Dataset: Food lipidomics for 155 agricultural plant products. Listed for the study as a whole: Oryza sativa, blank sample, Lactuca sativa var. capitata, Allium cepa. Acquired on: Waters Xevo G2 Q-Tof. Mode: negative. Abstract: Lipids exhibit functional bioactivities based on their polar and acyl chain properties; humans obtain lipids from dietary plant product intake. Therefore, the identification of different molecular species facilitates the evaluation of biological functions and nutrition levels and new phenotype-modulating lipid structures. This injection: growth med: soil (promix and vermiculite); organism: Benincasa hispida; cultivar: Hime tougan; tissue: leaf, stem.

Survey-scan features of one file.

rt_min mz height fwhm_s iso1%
7.17 299.204 6.0e2 6 -
7.17 134.037 2.4e2 3 -
7.18 1395.939 4.2e2 3 -
7.18 939.546 2.4e2 2 -
7.18 199.806 4.5e2 3 -
7.18 868.609 3.5e2 2 -
7.18 225.800 2.8e2 2 -
7.18 485.283 2.6e2 1 -
7.18 882.712 2.6e2 2 -
7.18 732.464 2.1e2 2 -
7.18 257.820 2.8e2 2 -
7.18 123.058 2.6e2 4 -
7.19 204.938 2.4e2 2 -
7.19 1422.962 6.0e2 2 -
7.19 756.437 2.5e2 2 -
7.19 121.041 2.1e2 2 -
7.19 162.897 1.9e2 4 -
7.20 136.054 2.4e2 4 -
7.20 101.934 2.2e2 6 -
7.20 840.572 2.0e2 2 -
7.20 680.562 4.5e2 3 -
7.20 322.717 3.5e2 6 -
7.20 871.616 2.8e2 3 -
7.21 672.473 5.8e2 3 -
7.21 144.884 4.1e2 3 -
7.21 199.809 3.6e2 2 -
7.21 1450.955 2.9e2 2 -
7.21 137.015 2.1e2 1 -
7.21 818.580 4.5e2 3 -
7.22 485.293 3.3e2 2 -
7.22 1448.961 5.3e2 2 -
7.22 148.051 2.7e2 1 -
7.23 939.557 2.1e2 2 -
7.23 195.812 7.1e2 8 -
7.23 897.717 5.4e2 3 -
7.23 299.202 5.2e2 3 -
7.24 1445.958 4.5e2 2 -
7.24 123.053 3.6e2 1 -
7.24 124.053 2.4e2 7 -
7.24 134.036 2.2e2 2 -
